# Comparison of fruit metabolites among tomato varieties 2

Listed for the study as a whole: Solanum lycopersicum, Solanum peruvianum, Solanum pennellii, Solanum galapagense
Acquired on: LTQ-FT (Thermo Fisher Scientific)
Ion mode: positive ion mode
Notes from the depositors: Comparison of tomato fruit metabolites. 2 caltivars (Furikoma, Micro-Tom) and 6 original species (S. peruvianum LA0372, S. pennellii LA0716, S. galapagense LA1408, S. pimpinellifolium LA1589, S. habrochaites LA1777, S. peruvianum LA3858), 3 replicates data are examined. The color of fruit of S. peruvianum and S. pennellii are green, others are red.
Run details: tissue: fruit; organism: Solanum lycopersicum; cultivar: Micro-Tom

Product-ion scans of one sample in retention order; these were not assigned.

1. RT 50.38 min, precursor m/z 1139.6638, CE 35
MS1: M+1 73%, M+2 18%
<5% at m/z 1082.595, 1010.630.
20-50% at m/z 1121.600.
>50% at m/z 1081.546.

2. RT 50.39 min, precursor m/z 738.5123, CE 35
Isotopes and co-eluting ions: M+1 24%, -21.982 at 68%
>50% at m/z 597.452.

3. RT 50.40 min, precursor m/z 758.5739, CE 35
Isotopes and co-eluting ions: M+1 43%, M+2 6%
5-20% at m/z 742.943, 740.244, 691.418, 660.378, 659.220, 616.459, 603.512, 520.443, 497.544, 495.071, 475.390, 281.042.
20-50% at m/z 575.662, 573.717.
>50% at m/z 617.318, 502.328, 496.202, 478.436.

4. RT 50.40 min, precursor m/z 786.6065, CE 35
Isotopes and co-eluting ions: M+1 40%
5-20% at m/z 766.329, 740.484, 739.654, 652.355, 558.961, 524.379, 510.485, 506.256, 492.439.
20-50% at m/z 645.365, 601.495, 522.451, 502.518, 479.369.
>50% at m/z 575.524, 554.032, 553.430, 504.304.

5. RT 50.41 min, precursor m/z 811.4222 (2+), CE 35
<5% at m/z 1166.597, 1066.445, 1065.586, 995.345, 665.815.
5-20% at m/z 1222.626, 1165.486, 1164.397, 793.568, 736.340, 727.997, 722.986, 679.938, 666.507.
20-50% at m/z 788.518, 680.584.
>50% at m/z 737.011.

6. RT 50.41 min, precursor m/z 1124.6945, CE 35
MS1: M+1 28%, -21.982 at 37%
<5% at m/z 1096.642, 1067.575, 1038.749.
5-20% at m/z 1105.849, 995.507.
20-50% at m/z 1106.636, 1065.666.
>50% at m/z 1066.608.

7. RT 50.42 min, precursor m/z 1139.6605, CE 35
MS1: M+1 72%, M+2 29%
<5% at m/z 1010.522.
20-50% at m/z 1121.590.
>50% at m/z 1081.539.

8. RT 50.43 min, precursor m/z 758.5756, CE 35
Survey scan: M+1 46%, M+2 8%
5-20% at m/z 731.378, 635.462, 601.512, 596.577, 551.461, 520.556, 501.362, 478.225, 389.228, 354.146.
20-50% at m/z 740.421, 715.564, 575.390, 573.596.
>50% at m/z 717.982, 617.500, 502.436, 496.436.

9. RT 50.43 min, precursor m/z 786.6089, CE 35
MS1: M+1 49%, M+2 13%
5-20% at m/z 768.762, 768.023, 740.610, 739.561, 688.648, 645.599, 644.557, 601.502, 554.991, 548.771, 523.658, 522.522, 504.371, 502.462, 397.246.
20-50% at m/z 575.385, 554.278.
>50% at m/z 553.620.

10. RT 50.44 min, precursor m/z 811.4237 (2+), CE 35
<5% at m/z 1166.526, 1065.667, 681.361, 666.986.
5-20% at m/z 1222.604, 1165.575, 1164.782, 1066.531, 793.650, 737.862, 728.120, 722.965, 666.256.
20-50% at m/z 788.510.
>50% at m/z 736.905, 680.346.

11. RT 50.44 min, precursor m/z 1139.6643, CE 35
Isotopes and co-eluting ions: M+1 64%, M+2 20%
<5% at m/z 1111.571, 1082.590, 1010.610.
20-50% at m/z 1121.596.
>50% at m/z 1081.529.

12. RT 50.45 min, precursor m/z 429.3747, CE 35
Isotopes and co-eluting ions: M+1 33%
<5% at m/z 373.387, 303.345, 275.298, 261.149, 229.191, 215.202, 201.175, 137.105.
5-20% at m/z 411.335, 401.470, 233.197, 219.202, 191.214, 175.141, 149.175.
20-50% at m/z 205.224, 163.147.
>50% at m/z 165.087.

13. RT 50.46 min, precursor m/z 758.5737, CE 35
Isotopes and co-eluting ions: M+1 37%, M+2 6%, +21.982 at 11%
5-20% at m/z 740.998, 694.664, 660.547, 655.859, 573.559, 525.435, 507.654, 443.402.
20-50% at m/z 740.347, 735.667, 607.715, 575.469, 503.689, 340.827.
>50% at m/z 617.494, 502.440, 496.325, 478.318.

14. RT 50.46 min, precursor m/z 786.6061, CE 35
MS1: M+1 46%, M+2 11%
5-20% at m/z 768.426, 765.046, 743.396, 740.748, 737.206, 624.629, 601.633, 554.775, 524.539, 522.303, 504.419, 502.411, 478.714, 477.582, 389.653.
20-50% at m/z 645.311, 575.570.
>50% at m/z 554.020.

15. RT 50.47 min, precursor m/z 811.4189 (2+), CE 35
<5% at m/z 1221.591, 1166.573, 1065.531, 793.332, 737.907, 728.041, 723.477, 681.438.
5-20% at m/z 1222.605, 1165.482, 1164.459, 1066.485, 793.987, 788.526, 722.758, 666.545.
20-50% at m/z 680.447.
>50% at m/z 736.926.

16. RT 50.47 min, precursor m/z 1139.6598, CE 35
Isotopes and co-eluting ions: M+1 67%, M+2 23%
<5% at m/z 1082.609, 1010.565.
20-50% at m/z 1121.583.
>50% at m/z 1081.527.

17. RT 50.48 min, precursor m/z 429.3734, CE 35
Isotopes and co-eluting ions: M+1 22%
<5% at m/z 317.257, 303.319, 233.198, 203.226, 189.187, 187.184, 137.121.
5-20% at m/z 411.418, 401.427, 219.238, 201.219, 191.192, 177.152, 175.086, 163.110, 149.157.
20-50% at m/z 205.137.
>50% at m/z 165.100.

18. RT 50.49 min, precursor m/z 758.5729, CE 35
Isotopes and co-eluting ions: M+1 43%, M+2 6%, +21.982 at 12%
5-20% at m/z 740.051, 575.744, 281.226.
20-50% at m/z 740.951, 736.544, 704.425, 617.214, 597.981, 561.447, 547.649, 310.218, 279.081.
>50% at m/z 735.344, 617.886, 573.348, 502.367, 496.486, 478.395.

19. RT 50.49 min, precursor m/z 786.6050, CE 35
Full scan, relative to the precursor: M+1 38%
5-20% at m/z 768.466, 767.505, 756.256, 705.323, 688.258, 601.468, 598.928, 554.325, 548.299, 524.415, 506.427, 502.327, 331.345.
20-50% at m/z 645.627, 575.480, 522.468, 503.940.
>50% at m/z 553.587.

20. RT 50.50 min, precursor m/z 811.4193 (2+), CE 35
<5% at m/z 1065.416, 802.155, 727.820.
5-20% at m/z 1222.521, 1166.557, 1165.513, 1164.504, 1066.480, 794.011, 793.406, 722.851, 680.974, 666.535, 665.874.
20-50% at m/z 788.450, 737.492.
>50% at m/z 736.745, 680.214.

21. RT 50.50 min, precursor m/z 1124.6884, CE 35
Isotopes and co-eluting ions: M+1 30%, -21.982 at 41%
<5% at m/z 1096.653, 1067.584, 1038.572.
5-20% at m/z 1105.767, 995.547.
20-50% at m/z 1106.655, 1065.755.
>50% at m/z 1066.621.

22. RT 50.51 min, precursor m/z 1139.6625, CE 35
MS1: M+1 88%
<5% at m/z 1082.557, 1010.491.
20-50% at m/z 1121.582.
>50% at m/z 1081.547.

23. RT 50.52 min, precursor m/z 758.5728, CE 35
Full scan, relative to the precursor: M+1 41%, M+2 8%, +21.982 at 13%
<5% at m/z 659.521.
5-20% at m/z 735.391, 722.576, 714.310, 660.635, 642.451, 575.326, 573.529, 520.371, 480.442, 444.525, 428.989, 263.069.
20-50% at m/z 728.232, 496.492, 478.423.
>50% at m/z 617.406, 502.481.

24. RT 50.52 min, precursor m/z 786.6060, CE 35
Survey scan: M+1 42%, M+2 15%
5-20% at m/z 768.615, 727.723, 708.182, 688.781, 673.643, 555.110, 548.816, 524.434, 522.141, 506.265, 502.376, 336.352, 311.063.
20-50% at m/z 601.454, 554.124, 504.432.
>50% at m/z 575.410, 553.392.

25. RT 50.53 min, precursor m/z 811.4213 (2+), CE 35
<5% at m/z 1223.624, 1065.486, 994.619.
5-20% at m/z 1222.577, 1166.499, 1164.511, 1066.468, 794.037, 793.234, 728.101, 680.964.
20-50% at m/z 1165.525, 788.522, 737.447, 722.996, 666.408.
>50% at m/z 736.743, 680.236.

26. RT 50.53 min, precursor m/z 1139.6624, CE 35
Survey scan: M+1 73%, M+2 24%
<5% at m/z 1082.562, 1053.635, 1010.558.
20-50% at m/z 1121.614.
>50% at m/z 1081.528.

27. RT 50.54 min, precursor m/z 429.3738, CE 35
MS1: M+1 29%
<5% at m/z 373.413, 289.333, 233.164, 203.201, 201.160, 189.232, 187.202, 177.142.
5-20% at m/z 411.434, 401.341, 219.152, 205.210, 175.190, 149.075.
20-50% at m/z 163.176.
>50% at m/z 165.120.

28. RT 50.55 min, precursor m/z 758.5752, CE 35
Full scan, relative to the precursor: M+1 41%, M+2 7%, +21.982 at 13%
5-20% at m/z 743.657, 739.588, 642.512, 631.016, 574.813, 573.362, 501.306, 467.232, 455.131, 443.928, 429.153, 354.999.
20-50% at m/z 740.698, 673.042.
>50% at m/z 617.461, 502.323, 496.437, 478.378.

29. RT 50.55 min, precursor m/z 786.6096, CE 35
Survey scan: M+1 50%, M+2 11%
5-20% at m/z 740.652, 739.350, 714.413, 705.744, 701.663, 680.059, 627.304, 610.392, 522.088, 262.103.
20-50% at m/z 768.437, 645.531, 554.260, 502.381.
>50% at m/z 601.378, 575.475, 553.387, 504.414.

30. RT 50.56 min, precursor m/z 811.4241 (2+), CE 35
<5% at m/z 1065.461, 794.474, 728.037.
5-20% at m/z 1222.515, 1166.441, 1165.516, 1164.563, 1066.356, 793.656, 723.011, 666.363.
20-50% at m/z 788.505, 737.593.
>50% at m/z 736.835, 680.458.

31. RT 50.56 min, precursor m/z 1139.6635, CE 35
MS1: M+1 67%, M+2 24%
<5% at m/z 1082.599, 1053.547, 1010.442.
20-50% at m/z 1121.585.
>50% at m/z 1081.587.

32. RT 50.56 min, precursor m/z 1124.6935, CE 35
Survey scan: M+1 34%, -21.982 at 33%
<5% at m/z 1096.615, 1038.637, 994.557.
5-20% at m/z 1105.721, 995.533.
20-50% at m/z 1106.642.
>50% at m/z 1066.583, 1065.551.

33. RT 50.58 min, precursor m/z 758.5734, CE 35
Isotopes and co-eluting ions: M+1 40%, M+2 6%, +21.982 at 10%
5-20% at m/z 735.754, 656.146, 605.351, 597.494, 596.223, 520.508, 519.738, 505.574, 502.445, 496.465, 436.508, 342.382, 260.964.
20-50% at m/z 575.557.
>50% at m/z 740.393, 617.395, 573.451, 478.321.

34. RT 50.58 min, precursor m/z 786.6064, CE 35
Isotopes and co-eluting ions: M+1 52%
5-20% at m/z 757.349, 749.378, 677.625, 631.512, 624.448, 610.405, 475.015, 350.119.
20-50% at m/z 740.707, 645.334, 601.297, 582.214, 554.648, 522.394.
>50% at m/z 575.453, 553.728, 504.303, 502.163.

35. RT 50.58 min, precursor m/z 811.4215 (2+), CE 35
<5% at m/z 1067.443, 1065.510, 737.940, 728.775, 727.860.
5-20% at m/z 1222.439, 1166.566, 1165.607, 1164.689, 1066.485, 793.692, 722.862, 681.005, 666.266.
20-50% at m/z 788.544, 736.451.
>50% at m/z 737.055, 680.229.

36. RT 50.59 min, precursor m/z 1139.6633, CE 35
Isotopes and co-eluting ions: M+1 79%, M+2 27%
<5% at m/z 1111.675, 1010.459.
20-50% at m/z 1121.554.
>50% at m/z 1081.549.

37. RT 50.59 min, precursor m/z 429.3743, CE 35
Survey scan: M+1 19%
<5% at m/z 373.423, 303.278, 233.200, 203.161, 189.179, 187.238, 137.180.
5-20% at m/z 411.410, 401.422, 219.107, 201.230, 191.124, 177.062, 175.176.
20-50% at m/z 205.088, 163.157.
>50% at m/z 165.120.

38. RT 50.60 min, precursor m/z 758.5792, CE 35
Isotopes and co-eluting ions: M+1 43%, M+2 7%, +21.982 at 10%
5-20% at m/z 715.361, 608.304, 561.454, 506.352, 428.793, 343.149.
20-50% at m/z 635.533.
>50% at m/z 617.583, 616.918, 502.524, 496.202, 478.354.

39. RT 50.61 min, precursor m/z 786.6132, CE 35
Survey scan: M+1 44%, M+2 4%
5-20% at m/z 768.457, 742.395, 630.619, 603.599, 591.432, 547.442, 537.387, 504.444, 503.817, 502.355.
20-50% at m/z 645.547, 601.480, 575.537, 554.276, 524.352, 522.226, 506.522.
>50% at m/z 553.565.

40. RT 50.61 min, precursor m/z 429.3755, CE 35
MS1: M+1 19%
<5% at m/z 345.362, 317.243, 289.175, 215.276, 187.222, 137.171.
5-20% at m/z 411.428, 401.330, 233.249, 219.168, 201.145, 191.202, 189.188, 175.175, 149.175.
20-50% at m/z 205.119, 163.208.
>50% at m/z 165.079.

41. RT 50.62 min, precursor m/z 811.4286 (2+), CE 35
<5% at m/z 995.445, 802.208, 723.421.
5-20% at m/z 1222.484, 1166.560, 1165.533, 1164.466, 1066.514, 793.653, 728.522, 722.786, 680.975, 666.964, 666.189.
20-50% at m/z 788.537, 737.466.
>50% at m/z 736.765, 680.254.

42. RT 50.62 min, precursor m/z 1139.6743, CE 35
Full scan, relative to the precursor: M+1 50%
<5% at m/z 1111.672, 1082.607, 1010.628.
20-50% at m/z 1121.608.
>50% at m/z 1081.541.

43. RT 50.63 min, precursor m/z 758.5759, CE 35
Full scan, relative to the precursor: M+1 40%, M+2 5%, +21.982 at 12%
<5% at m/z 739.438, 575.711, 250.851.
5-20% at m/z 731.843, 694.142, 687.285, 640.919, 596.517, 578.552, 520.356, 504.405, 281.187.
20-50% at m/z 573.229, 340.938.
>50% at m/z 617.397, 502.411, 496.309, 478.447.

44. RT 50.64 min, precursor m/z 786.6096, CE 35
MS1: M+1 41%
<5% at m/z 746.399, 740.571, 644.681, 615.327, 608.329, 524.974.
5-20% at m/z 771.406, 768.031, 665.897, 645.518, 576.435, 505.504.
20-50% at m/z 601.601, 575.276, 554.313, 504.402, 502.424.
>50% at m/z 553.575.

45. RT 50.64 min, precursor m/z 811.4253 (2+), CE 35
5-20% at m/z 1222.489, 1166.479, 1165.515, 1164.477, 1066.449, 995.360, 802.068, 794.093, 793.289, 788.499, 728.068, 722.881, 680.937, 667.004, 666.230.
20-50% at m/z 737.568, 680.184.
>50% at m/z 736.777.

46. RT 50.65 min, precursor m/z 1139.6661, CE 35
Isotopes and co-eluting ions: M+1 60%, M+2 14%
<5% at m/z 1082.507, 1053.523, 1010.563.
20-50% at m/z 1121.589.
>50% at m/z 1081.563.

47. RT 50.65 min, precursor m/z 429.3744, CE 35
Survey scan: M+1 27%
<5% at m/z 331.299, 303.332, 289.260, 233.277, 215.066, 187.119, 137.179.
5-20% at m/z 411.348, 401.396, 201.144, 191.121, 177.068, 163.126, 149.066.
20-50% at m/z 205.241.
>50% at m/z 165.078.

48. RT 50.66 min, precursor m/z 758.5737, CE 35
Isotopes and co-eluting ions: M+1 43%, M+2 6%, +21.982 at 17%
5-20% at m/z 685.816, 599.799, 575.649, 507.261, 503.155, 332.179, 298.724, 219.148.
20-50% at m/z 737.658, 658.657, 629.829, 573.336, 496.445.
>50% at m/z 740.764, 617.504, 616.742, 502.299, 478.331.

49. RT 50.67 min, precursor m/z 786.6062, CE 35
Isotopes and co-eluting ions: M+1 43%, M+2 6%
5-20% at m/z 768.531, 764.726, 659.385, 658.465, 645.582, 627.252, 611.695, 601.521, 554.583, 535.737, 524.221, 522.326, 506.500, 387.999, 341.212.
20-50% at m/z 575.590, 504.275.
>50% at m/z 553.719.

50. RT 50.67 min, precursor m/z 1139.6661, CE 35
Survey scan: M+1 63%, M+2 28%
<5% at m/z 1053.584, 1010.500.
20-50% at m/z 1121.558.
>50% at m/z 1081.541.

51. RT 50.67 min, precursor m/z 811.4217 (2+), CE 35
<5% at m/z 1221.564, 1166.545, 994.327.
5-20% at m/z 1222.509, 1165.538, 1164.479, 1066.546, 802.044, 793.842, 788.430, 736.441, 728.101, 722.840, 680.956, 667.138, 666.250.
20-50% at m/z 680.242.
>50% at m/z 737.073.

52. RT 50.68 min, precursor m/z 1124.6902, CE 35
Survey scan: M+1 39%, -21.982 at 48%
<5% at m/z 1096.611, 1067.477, 1038.614, 994.805.
5-20% at m/z 1105.623, 995.723.
20-50% at m/z 1106.608, 1065.666.
>50% at m/z 1066.628.

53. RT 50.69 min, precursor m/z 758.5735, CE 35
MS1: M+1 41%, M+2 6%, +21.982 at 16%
<5% at m/z 715.228, 339.203.
5-20% at m/z 660.314, 599.633, 553.862, 547.406, 484.357, 415.086, 249.145.
20-50% at m/z 740.833, 573.517, 502.257, 496.447, 374.263.
>50% at m/z 617.432, 478.397.

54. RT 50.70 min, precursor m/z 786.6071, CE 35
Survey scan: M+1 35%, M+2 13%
<5% at m/z 763.972, 554.550.
5-20% at m/z 766.874, 753.137, 673.098, 645.444, 601.612, 555.692, 548.057, 524.489, 522.368, 504.534, 478.487, 415.048, 365.334, 268.139.
20-50% at m/z 575.561.
>50% at m/z 553.742.

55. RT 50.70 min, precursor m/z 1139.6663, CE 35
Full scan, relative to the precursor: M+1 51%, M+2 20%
<5% at m/z 1111.589, 1082.638, 1053.551, 1010.576.
20-50% at m/z 1121.623.
>50% at m/z 1081.581.

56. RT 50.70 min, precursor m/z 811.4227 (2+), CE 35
<5% at m/z 1166.547, 1065.287, 995.410, 802.146, 737.948, 728.775.
5-20% at m/z 1222.549, 1165.488, 1164.453, 1066.412, 793.604, 788.531, 723.504, 722.831, 681.026, 666.472.
20-50% at m/z 680.273.
>50% at m/z 736.961.

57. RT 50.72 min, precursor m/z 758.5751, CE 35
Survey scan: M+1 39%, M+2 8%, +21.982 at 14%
5-20% at m/z 745.610, 697.429, 681.426, 577.584, 503.120, 477.207, 383.407, 277.318.
20-50% at m/z 746.581, 670.397, 520.296, 496.248, 443.084, 410.136.
>50% at m/z 617.435, 573.381, 502.520, 478.241.

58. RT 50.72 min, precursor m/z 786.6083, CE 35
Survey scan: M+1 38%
5-20% at m/z 760.848, 740.118, 645.772, 645.155, 644.347, 626.445, 600.445, 582.293, 522.372, 504.245, 479.686, 237.281.
20-50% at m/z 768.509, 680.084, 601.463, 575.489, 553.247.
>50% at m/z 553.915.

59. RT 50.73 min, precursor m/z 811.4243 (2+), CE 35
<5% at m/z 1221.788, 1166.480, 1065.370, 737.945, 727.872.
5-20% at m/z 1222.591, 1165.488, 1164.469, 1066.434, 802.123, 793.590, 788.466, 723.001, 679.837, 666.098.
20-50% at m/z 680.475.
>50% at m/z 736.911.

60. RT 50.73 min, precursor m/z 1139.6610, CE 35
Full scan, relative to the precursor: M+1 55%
<5% at m/z 1082.486, 1010.533.
20-50% at m/z 1121.565.
>50% at m/z 1081.511.

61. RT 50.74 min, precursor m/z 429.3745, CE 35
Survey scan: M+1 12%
<5% at m/z 373.353, 317.236, 303.308, 215.269, 201.100, 189.112, 179.166, 177.182.
5-20% at m/z 411.383, 401.378, 219.140, 205.100, 203.111, 191.205, 175.221, 149.130.
20-50% at m/z 163.208.
>50% at m/z 165.119.

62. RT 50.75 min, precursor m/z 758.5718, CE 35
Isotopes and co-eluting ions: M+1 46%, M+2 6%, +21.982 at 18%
5-20% at m/z 739.303, 726.543, 714.530, 697.235, 601.697, 589.321, 503.227, 429.107, 387.881, 365.993, 340.836, 283.277.
20-50% at m/z 573.584, 478.816.
>50% at m/z 617.381, 502.333, 496.510, 478.173.

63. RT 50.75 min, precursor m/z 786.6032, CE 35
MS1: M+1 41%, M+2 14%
5-20% at m/z 768.604, 739.447, 672.678, 645.562, 643.454, 603.303, 601.486, 530.254, 506.205, 504.490, 502.530, 419.237, 403.002, 319.275, 261.200.
20-50% at m/z 554.422.
>50% at m/z 575.461, 553.555.

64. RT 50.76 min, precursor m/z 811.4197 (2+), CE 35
<5% at m/z 1166.501, 1164.512, 1065.450, 801.883, 789.263.
5-20% at m/z 1222.524, 1165.565, 1066.442, 793.479, 788.430, 737.858, 728.112, 723.611, 722.826, 679.964, 666.563.
20-50% at m/z 680.608.
>50% at m/z 736.949.

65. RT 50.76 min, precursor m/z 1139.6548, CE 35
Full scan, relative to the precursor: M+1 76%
<5% at m/z 1111.573, 1010.604.
20-50% at m/z 1121.534.
>50% at m/z 1081.530.

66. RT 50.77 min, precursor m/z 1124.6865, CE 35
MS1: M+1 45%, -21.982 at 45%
<5% at m/z 1105.984.
5-20% at m/z 1096.639, 1067.629, 1038.535, 995.667.
20-50% at m/z 1106.621, 1065.885.
>50% at m/z 1066.622.

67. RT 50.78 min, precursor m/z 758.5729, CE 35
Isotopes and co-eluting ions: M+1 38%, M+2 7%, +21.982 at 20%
5-20% at m/z 726.037, 714.335, 701.665, 660.420, 624.968, 575.477, 503.111, 488.920, 417.194, 277.234.
20-50% at m/z 740.609, 573.547, 534.345, 478.411, 453.548.
>50% at m/z 617.312, 502.375, 496.296.

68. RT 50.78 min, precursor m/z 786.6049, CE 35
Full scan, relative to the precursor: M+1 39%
<5% at m/z 503.151, 496.301.
5-20% at m/z 768.379, 764.328, 740.606, 718.292, 645.429, 643.460, 603.347, 601.383, 575.648, 558.431, 524.491, 522.180, 506.379, 504.462, 502.408.
>50% at m/z 553.695.

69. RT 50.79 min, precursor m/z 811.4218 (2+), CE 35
<5% at m/z 995.551, 802.077, 723.546.
5-20% at m/z 1222.608, 1165.506, 1164.490, 1066.546, 794.029, 793.411, 789.047, 788.286, 728.534, 722.729, 666.479.
20-50% at m/z 737.483, 680.924, 680.207.
>50% at m/z 736.779.

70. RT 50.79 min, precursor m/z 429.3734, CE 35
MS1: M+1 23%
<5% at m/z 317.258, 303.358, 289.249, 233.296, 215.250, 203.234, 201.214, 187.198, 137.156.
5-20% at m/z 411.459, 401.394, 219.220, 191.114, 163.150.
20-50% at m/z 205.136.
>50% at m/z 165.125.

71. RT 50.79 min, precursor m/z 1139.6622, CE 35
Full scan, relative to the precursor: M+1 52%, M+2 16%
<5% at m/z 1082.661, 1053.555, 1010.484.
20-50% at m/z 1121.592.
>50% at m/z 1081.522.

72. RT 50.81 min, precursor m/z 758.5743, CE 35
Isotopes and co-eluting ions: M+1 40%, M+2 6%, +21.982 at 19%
5-20% at m/z 727.328, 722.393, 619.520, 616.468, 602.988, 602.264, 585.836, 576.751, 453.180.
20-50% at m/z 740.578, 735.030, 720.305, 575.454.
>50% at m/z 617.561, 573.589, 502.394, 496.400, 478.328.

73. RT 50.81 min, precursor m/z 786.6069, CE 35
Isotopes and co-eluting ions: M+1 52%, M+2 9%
5-20% at m/z 768.675, 767.876, 750.651, 736.510, 700.184, 692.272, 666.265, 663.782, 603.540, 555.192, 498.893.
20-50% at m/z 657.973, 549.071, 522.189.
>50% at m/z 645.505, 575.490, 553.859, 504.376.

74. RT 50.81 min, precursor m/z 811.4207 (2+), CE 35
<5% at m/z 1223.492, 802.141.
5-20% at m/z 1222.488, 1166.480, 1165.481, 1164.438, 1066.458, 794.355, 793.618, 789.100, 788.356, 728.108, 723.013, 680.877, 666.210.
20-50% at m/z 737.498.
>50% at m/z 736.783, 680.250.
